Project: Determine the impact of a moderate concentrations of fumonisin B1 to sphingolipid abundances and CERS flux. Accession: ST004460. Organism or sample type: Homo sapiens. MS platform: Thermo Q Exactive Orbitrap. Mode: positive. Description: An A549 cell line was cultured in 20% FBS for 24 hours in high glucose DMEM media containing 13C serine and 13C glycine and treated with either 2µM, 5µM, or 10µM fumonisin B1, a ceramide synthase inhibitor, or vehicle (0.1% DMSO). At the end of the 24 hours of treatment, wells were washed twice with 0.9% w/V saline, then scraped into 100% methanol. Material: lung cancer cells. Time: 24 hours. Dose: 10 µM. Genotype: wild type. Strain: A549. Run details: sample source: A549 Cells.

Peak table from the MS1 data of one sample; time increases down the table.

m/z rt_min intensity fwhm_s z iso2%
348.013 1.50 1.9e5 23 - -
630.615 1.50 1.6e5 11 - -
306.958 1.50 1.6e5 17 - -
540.739 1.50 1.4e5 13 - -
385.919 1.50 1.2e5 21 - -
270.798 1.50 4.5e5 14 - -
480.783 1.50 3.6e5 14 - -
364.866 1.50 2.8e5 18 - -
640.796 1.50 2.5e5 16 - -
328.756 1.50 2.2e5 13 - -
624.541 1.50 1.7e5 12 - -
574.766 1.50 1.6e5 12 - -
528.675 1.50 1.5e5 12 - -
712.618 1.50 1.5e5 12 - -
360.872 1.51 1.0e6 17 - -
478.786 1.51 6.3e5 14 - -
536.745 1.51 3.8e5 14 - -
618.748 1.51 3.1e5 15 - -
428.859 1.51 1.4e5 16 - -
734.666 1.51 1.2e5 12 - -
220.910 1.52 1.2e6 18 - -
304.910 1.52 1.0e6 20 - -
222.907 1.52 1.0e6 17 - -
362.869 1.52 9.6e5 16 - -
272.795 1.52 5.7e5 14 - -
500.834 1.52 5.4e5 16 - -
282.862 1.52 3.7e5 14 - -
294.842 1.52 3.1e5 16 - -
274.965 1.52 2.5e5 19 - -
676.707 1.52 2.3e5 13 - -
700.751 1.52 2.3e5 14 - -
232.936 1.52 2.2e5 22 - -
224.904 1.52 2.1e5 17 - -
678.704 1.52 2.0e5 10 - -
552.719 1.52 2.0e5 12 - -
496.757 1.52 1.9e5 16 - -
309.948 1.52 1.8e5 24 - -
472.713 1.52 1.6e5 14 - -
612.675 1.52 1.4e5 14 - -
302.913 1.53 1.6e6 19 - -
420.827 1.53 1.1e6 15 - -
584.834 1.53 5.2e5 19 - -
422.824 1.53 5.0e5 16 - -
434.804 1.53 3.5e5 14 - -
504.828 1.53 3.3e5 16 - -
438.799 1.53 2.6e5 15 - -
644.790 1.53 2.5e5 15 - -
261.131 1.53 2.3e5 26 - -
634.722 1.53 2.1e5 14 - -
492.763 1.53 1.8e5 13 - -
578.761 1.53 1.7e5 16 - -
554.716 1.53 1.7e5 13 - -
248.999 1.53 1.6e5 21 - -
592.707 1.53 1.4e5 12 - -
718.722 1.53 1.2e5 18 - -
510.862 1.53 1.2e5 16 - -
410.760 1.54 1.8e5 13 - -
306.907 1.54 1.8e5 20 - -
370.900 1.54 1.6e5 17 - -
652.662 1.54 1.4e5 12 - -
698.754 1.54 1.3e5 14 - -
454.901 1.54 1.3e5 20 - -
442.875 1.55 1.2e6 19 1 98
460.846 1.55 4.8e5 20 - -
494.760 1.55 2.9e5 14 - -
576.763 1.55 2.4e5 15 - -
528.872 1.55 2.4e5 19 - -
241.069 1.55 1.8e5 25 - -
636.719 1.55 1.6e5 14 - -
380.840 1.55 1.5e5 16 - -
230.939 1.56 7.3e5 21 - -
582.837 1.56 4.1e5 19 - -
436.801 1.56 3.9e5 17 - -
378.843 1.56 3.8e5 15 - -
354.798 1.56 2.5e5 16 - -
414.754 1.56 2.0e5 15 - -
530.672 1.56 1.6e5 10 - -
716.725 1.56 1.4e5 17 - -
222.029 1.56 1.2e5 34 - -
386.913 1.57 1.2e6 19 1 -
236.884 1.57 8.8e5 18 - -
524.878 1.57 7.2e5 21 - -
502.831 1.57 7.0e5 17 - -
238.881 1.57 5.4e5 18 - -
376.846 1.57 4.0e5 13 - -
518.805 1.57 3.4e5 19 - -
664.840 1.57 2.8e5 17 - -
586.831 1.57 2.5e5 17 - -
598.811 1.57 2.3e5 19 - -
352.801 1.57 2.1e5 12 - -
287.939 1.57 1.9e5 19 - -
403.911 1.57 1.7e5 24 - -
722.799 1.57 1.7e5 14 - -
312.942 1.57 1.5e5 20 - -
610.875 1.57 1.4e5 18 - -
602.805 1.57 1.4e5 18 - -
430.856 1.57 1.3e5 18 - -
610.678 1.57 1.3e5 16 - -
400.890 1.57 6.4e5 19 - -
458.849 1.57 4.7e5 19 - -
